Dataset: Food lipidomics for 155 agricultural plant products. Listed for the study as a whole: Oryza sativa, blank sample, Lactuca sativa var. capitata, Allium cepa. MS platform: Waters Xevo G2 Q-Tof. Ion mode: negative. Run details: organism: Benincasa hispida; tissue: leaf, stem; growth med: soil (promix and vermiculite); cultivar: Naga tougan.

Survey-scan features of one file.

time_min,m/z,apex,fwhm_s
6.60,885.6519,2.0e2,3
6.60,937.5304,3.9e2,2
6.60,1129.7367,2.4e2,3
6.61,144.8820,6.9e2,5
6.61,740.6834,6.7e2,4
6.61,322.7174,3.9e2,5
6.61,695.4715,3.7e2,3
6.61,982.7525,5.2e2,2
6.61,1033.7618,3.3e2,3
6.61,734.4603,3.0e2,2
6.61,842.5905,2.6e2,1
6.62,764.6165,6.3e2,3
6.62,937.5478,5.2e2,4
6.62,255.8200,2.7e2,2
6.62,871.6213,3.8e2,3
6.62,1418.9347,3.4e2,3
6.62,951.5349,2.4e2,5
6.62,695.4654,5.1e2,5
6.62,757.6717,4.9e2,3
6.62,1060.7655,3.6e2,2
6.63,981.7636,4.8e2,4
6.63,134.0343,2.8e2,1
6.63,1465.9203,2.4e2,7
6.63,1466.9345,5.7e2,3
6.63,320.7178,2.2e2,2
6.64,758.6768,4.0e2,1
6.64,672.4790,3.2e2,2
6.64,533.5069,2.4e2,3
6.64,904.6949,5.4e2,3
6.64,987.7683,5.3e2,2
6.64,159.9786,2.9e2,1
6.65,889.7082,5.3e2,3
6.65,621.5776,3.3e2,2
6.65,1057.8038,6.4e2,6
6.65,938.5422,4.6e2,3
6.65,1441.9087,3.8e2,2
6.65,1446.9356,3.0e2,1
6.65,180.8394,5.7e2,1
6.65,904.7023,4.6e2,3
6.65,764.6176,3.4e2,2
6.66,694.4480,2.8e2,2
6.66,696.4661,2.1e2,3
6.66,693.4588,6.1e2,6
6.66,144.8821,3.9e2,10
6.67,542.5291,5.6e2,2
6.67,772.6715,4.6e2,3
6.67,697.4771,2.8e2,3
6.67,879.6761,2.7e2,4
6.67,106.0408,2.6e2,5
6.67,982.7589,2.8e2,2
6.67,533.4972,2.7e2,1
6.67,159.9707,2.4e2,1
6.67,1417.9347,2.2e2,3
6.67,136.0539,2.2e2,2
6.68,800.6925,4.4e2,3
6.68,764.6104,2.9e2,3
6.68,752.6841,2.7e2,6
6.68,868.6018,6.7e2,2
6.68,195.8152,7.2e2,4
6.68,783.6958,7.0e2,3
6.68,121.0417,3.1e2,2
6.68,899.6831,2.8e2,2
6.69,1541.8920,4.5e2,3
6.69,897.6637,3.4e2,2
6.70,1008.7974,2.6e2,4
6.70,255.8239,2.0e2,3
6.70,124.0519,2.8e2,3
6.70,1418.9437,2.7e2,2
6.70,772.6622,7.6e2,3
6.70,1446.9453,5.6e2,2
6.70,691.4500,5.2e2,2
6.70,952.5129,3.2e2,2
6.70,1442.9488,3.0e2,3
6.71,870.6339,3.9e2,2
6.71,320.7189,2.7e2,3
6.72,937.5393,7.0e2,6
6.72,853.6704,2.9e2,2
6.72,951.5102,2.6e2,3
6.72,134.0343,2.1e2,3
6.72,159.9762,2.6e2,2
6.72,800.5319,2.6e2,2
6.73,320.7136,2.5e2,2
6.73,324.7112,2.3e2,4
6.74,299.2054,4.6e2,3
6.74,1447.9470,4.0e2,3
6.74,870.6190,3.9e2,5
6.74,101.9359,2.8e2,4
6.74,107.0273,2.7e2,3
6.74,197.8093,7.0e2,7
6.74,533.4887,2.0e2,5
6.74,134.8967,2.0e2,2
6.74,122.0366,2.0e2,3
6.74,848.6193,3.6e2,3
6.74,142.8833,3.2e2,4
6.74,148.0526,2.1e2,3
6.75,322.7184,5.8e2,2
6.75,1441.9457,3.4e2,1
6.75,123.0562,2.3e2,5
6.75,257.8202,2.2e2,4
6.75,882.7010,4.3e2,2
6.76,691.4502,2.9e2,2
6.76,871.7035,2.7e2,1
6.76,869.6069,2.2e2,1
6.76,697.4779,2.0e2,2
6.76,870.6878,5.6e2,2
6.76,199.8035,2.8e2,2
6.77,693.4536,6.4e2,7
6.77,137.0076,3.5e2,2
6.77,854.6771,3.4e2,2
6.77,978.6507,2.2e2,1
6.77,840.5887,2.0e2,4
6.77,763.6084,1.9e2,2
6.77,695.4764,5.7e2,2
6.77,841.6059,2.1e2,3
6.77,952.5113,2.0e2,3
6.78,882.6860,3.2e2,2
6.78,123.0574,2.9e2,2
6.79,157.9344,2.4e2,3
6.79,199.8075,4.2e2,3
6.79,130.0403,2.2e2,6
6.80,696.4755,3.8e2,7
6.80,734.4645,2.4e2,1
6.80,938.5336,4.3e2,6
6.80,219.8457,3.8e2,6
6.80,694.4574,2.9e2,4
6.80,954.5422,2.3e2,2
6.80,1419.9390,7.0e2,9
6.80,691.4312,5.2e2,3
6.80,842.6104,2.1e2,3
6.81,1467.9480,2.6e2,4
6.81,1096.7888,2.5e2,4
6.81,133.0404,2.1e2,4
6.81,672.4815,4.2e2,2
6.82,951.5182,3.6e2,3
6.82,322.7168,2.8e2,2
6.82,693.4641,5.2e2,5
6.83,693.4487,6.7e2,4
6.83,1420.9354,5.6e2,9
6.83,856.6857,3.6e2,7
6.83,952.5176,1.9e2,3
6.83,1447.9602,7.5e2,11
6.83,1035.8172,3.7e2,3
6.83,136.0512,3.1e2,4
6.83,1036.7819,2.2e2,3
6.84,144.8840,5.3e2,6
6.84,635.6050,2.0e2,4
6.85,695.4651,4.8e2,8
6.85,870.6186,3.4e2,4
6.86,162.8364,3.6e2,5
6.87,640.3286,2.6e2,3
6.87,134.8934,2.6e2,7
6.87,121.0410,2.3e2,3
6.87,320.7173,2.3e2,4
6.88,525.5007,2.6e2,3
6.89,670.4602,5.1e2,7
6.89,199.8086,4.5e2,5
6.89,1441.9285,2.6e2,3
6.90,199.8044,5.0e2,9
6.90,148.0499,2.2e2,7
6.90,106.0426,2.9e2,6
6.90,320.7220,2.5e2,6
6.90,101.9308,2.4e2,7
6.90,842.6007,2.2e2,5
6.93,868.6126,3.6e2,5
6.93,845.7120,2.4e2,4
6.95,697.4857,3.5e2,3
6.95,101.9360,2.0e2,2
6.96,144.8845,2.8e2,2
6.97,937.5357,4.7e2,6
6.97,322.7171,2.7e2,12
6.97,299.1987,5.6e2,4
6.97,871.6495,2.1e2,3
6.98,671.4772,5.5e2,2
6.98,122.0332,2.8e2,2
6.98,696.4665,2.6e2,3
6.98,159.9744,2.6e2,3
6.98,868.5969,2.2e2,3
6.98,894.6970,4.8e2,2
6.98,1444.9426,4.6e2,5
6.98,1059.8258,3.4e2,3
6.98,885.7138,2.2e2,3
6.99,693.4568,7.7e2,3
6.99,967.6887,2.9e2,2
7.00,670.4552,3.5e2,2
7.00,221.8479,3.4e2,1
7.00,1467.9411,3.4e2,3
7.00,142.8837,3.3e2,3
7.00,1419.9641,3.0e2,1
7.00,952.5400,2.1e2,3
7.00,299.2034,5.1e2,2
7.00,124.0509,2.7e2,2
7.00,187.9369,2.4e2,3
7.01,982.6458,4.6e2,3
7.01,110.0436,2.6e2,2
7.01,137.0097,2.1e2,2
7.01,101.9355,2.2e2,3
7.02,950.6930,3.3e2,4
7.02,101.9324,3.3e2,3
7.02,320.7188,2.8e2,2
7.02,694.4794,2.3e2,2
7.02,144.8811,4.4e2,4
7.02,940.6620,3.1e2,2
7.02,697.4772,2.4e2,2
7.02,802.5578,2.2e2,3
7.03,938.5533,6.0e2,4
7.03,1002.6443,2.3e2,2
7.04,106.0419,3.2e2,3
7.04,1420.9424,2.8e2,3
7.04,116.9264,2.4e2,3
7.04,144.9259,2.0e2,2
7.04,1395.9426,3.3e2,8
7.04,106.0381,2.0e2,5
7.05,577.5628,3.6e2,2
7.05,842.5942,2.1e2,2
7.06,195.8119,6.0e2,9
7.06,695.4652,4.6e2,3
7.06,221.8444,3.1e2,2
7.06,939.5399,2.3e2,2
7.06,1446.9703,7.3e2,2
7.06,793.6200,6.2e2,5
7.07,795.6297,2.5e2,1
7.07,868.6075,3.1e2,3
7.07,870.6978,2.3e2,3
7.07,870.6143,3.1e2,2
7.08,693.4579,5.9e2,3
7.08,324.7131,4.0e2,2
7.08,1396.9445,5.4e2,2
7.08,219.8457,3.5e2,4
7.08,692.4539,2.6e2,3
7.09,1445.9579,7.6e2,5
7.09,650.6239,3.6e2,1
7.09,200.8624,2.1e2,2
7.09,952.5112,2.9e2,1
7.09,134.8917,2.2e2,3
7.10,910.4551,2.5e2,2
7.11,696.4864,4.4e2,2
7.11,697.4786,3.3e2,2
7.11,692.4420,2.2e2,4
7.11,916.7209,2.1e2,2
7.11,671.4528,5.8e2,2
7.11,694.4479,2.8e2,2
7.12,199.8077,6.2e2,2
7.12,695.4634,5.3e2,3
7.12,650.6250,4.7e2,4
7.12,144.8821,4.5e2,4
7.12,1449.9715,4.5e2,7
7.12,187.9416,2.2e2,3
7.12,884.7216,2.1e2,2
7.12,146.8782,2.0e2,2
7.12,671.4727,5.9e2,6
7.12,219.8481,4.0e2,2
7.12,299.2061,3.6e2,2
7.12,257.8190,2.0e2,4
7.13,868.6202,4.2e2,2
7.13,320.7186,3.2e2,4
7.13,1443.9377,2.8e2,2
7.13,1448.9835,6.4e2,3
7.13,123.0557,3.5e2,2
7.14,494.5033,6.2e2,3
7.14,937.5346,4.7e2,6
7.14,106.0403,2.1e2,2
7.14,201.9552,2.1e2,3
7.15,954.5244,2.1e2,2
7.15,796.6361,2.7e2,3
7.15,939.5513,3.3e2,4
7.16,121.0402,2.3e2,3
7.16,697.4760,2.3e2,2
7.16,1448.9689,5.0e2,3
7.16,110.0449,2.0e2,2
7.17,299.2042,6.3e2,4
7.17,1446.9712,4.8e2,2
7.17,681.5658,4.2e2,1
7.17,896.7191,2.6e2,1
7.18,908.6960,5.2e2,2
7.18,1419.9319,2.5e2,3
7.18,754.4298,3.5e2,2
7.18,159.9772,2.8e2,1
7.18,485.2855,2.6e2,3
7.19,672.4856,2.7e2,3
7.19,187.9384,2.5e2,2
7.19,695.4651,5.3e2,4
7.19,106.0381,3.1e2,2
7.19,1397.9724,2.9e2,2
7.19,219.8478,2.5e2,2
7.19,124.0500,2.5e2,2
7.20,199.8033,4.1e2,3
7.20,870.6310,2.2e2,4
7.20,691.4338,3.8e2,2
7.21,841.5874,2.0e2,2
7.21,1445.9427,4.2e2,2
7.21,159.9770,3.3e2,2
7.21,106.0404,2.6e2,4
7.22,898.7217,2.4e2,2
7.22,133.0393,2.0e2,2
7.22,1421.9470,6.6e2,2
7.22,670.4621,5.1e2,5
7.22,134.8965,3.0e2,3
7.22,909.6997,2.1e2,1
7.23,320.7167,4.2e2,2
7.23,221.8444,3.0e2,4
7.23,696.4606,2.9e2,2
7.23,1398.9653,2.8e2,5
7.23,897.7213,6.3e2,6
7.23,938.5390,4.9e2,3
7.23,1450.9893,2.6e2,1
7.24,697.4821,3.1e2,2
7.24,951.5361,2.7e2,2
7.24,1420.9595,2.2e2,1
7.24,137.0109,2.5e2,3
7.24,157.9318,2.0e2,2
7.25,322.7172,3.6e2,6
7.25,1397.9164,3.5e2,2
7.25,299.2013,5.2e2,3
7.25,324.7175,2.3e2,2
7.25,1421.9675,2.8e2,4
7.25,698.4842,2.7e2,2
7.26,840.5843,2.0e2,5
7.26,692.4351,2.0e2,2
7.26,1423.9696,3.7e2,6
7.26,201.9545,2.4e2,2
7.27,121.0434,3.4e2,1
7.27,199.8028,4.8e2,4
7.27,134.0376,4.4e2,2
7.27,951.5310,4.3e2,1
7.27,300.2053,2.2e2,1
7.28,819.5934,6.0e2,4
7.28,142.8823,3.5e2,2
7.28,101.9357,2.2e2,4
7.28,219.8423,2.8e2,2
7.28,1398.9347,2.7e2,3
7.28,756.4497,2.2e2,3
7.28,320.7222,2.0e2,1
7.29,1448.9676,3.5e2,2
7.29,162.8925,2.3e2,2
7.29,137.0340,2.0e2,2
7.29,694.4561,5.7e2,2
7.29,106.0377,4.5e2,2
7.29,670.4538,3.4e2,2
7.29,884.7178,3.0e2,6
7.30,693.4543,7.3e2,9
7.30,1424.9438,2.6e2,2
7.30,1397.9489,2.4e2,3
7.31,1419.9266,3.6e2,1
7.31,320.7150,3.0e2,3
7.31,136.0497,4.6e2,3
7.32,691.4400,4.1e2,8
7.32,672.4811,3.5e2,3
7.32,257.8175,2.1e2,2
7.32,1449.9946,3.8e2,2
7.32,1445.9626,3.1e2,2
7.32,1446.9307,2.6e2,2
7.33,1424.9761,6.0e2,2
7.33,1088.8592,4.0e2,1
7.33,937.5458,3.9e2,3
7.33,187.9428,2.7e2,1
7.33,696.4662,2.2e2,2
7.33,134.0377,1.9e2,2
7.33,159.9785,3.6e2,2
7.33,1398.9591,3.3e2,9
7.33,255.8226,2.9e2,5
7.33,139.0104,2.1e2,2
7.34,691.4275,4.1e2,3
7.34,754.4276,2.4e2,1
7.34,1425.9688,2.3e2,4
7.34,672.4626,2.3e2,5
7.34,1422.9584,2.0e2,5
7.34,670.4559,5.0e2,4
7.34,219.8468,3.6e2,2
7.34,320.7203,3.0e2,4
7.34,127.0518,2.9e2,3
7.34,939.5364,2.0e2,3
7.35,299.2039,5.9e2,10
7.35,1448.9784,3.2e2,5
7.35,694.4676,2.7e2,3
7.35,1397.9357,2.7e2,6
7.35,896.7210,2.0e2,3
7.36,695.4686,5.6e2,8
7.36,1423.9556,3.6e2,5
7.36,673.4822,2.6e2,4
7.36,952.5034,2.2e2,4
7.38,221.8425,2.8e2,5
7.38,162.8383,2.1e2,4
7.39,1449.9760,4.6e2,5
7.39,870.6237,2.3e2,4
7.41,937.5499,2.9e2,3
7.41,696.4754,2.1e2,5
7.41,107.0251,1.9e2,7
7.42,320.7162,2.9e2,3
7.42,691.4313,2.8e2,2
7.42,134.0358,2.4e2,5
7.43,732.4428,2.0e2,3
7.43,695.4643,6.8e2,5
7.43,868.6095,3.2e2,1
7.44,199.8052,7.6e2,6
7.44,911.7350,5.7e2,4
7.44,123.0620,2.1e2,2
7.44,670.4593,5.0e2,4
7.44,221.8464,2.9e2,2
7.44,1445.9363,2.7e2,2
7.44,125.0363,2.1e2,2
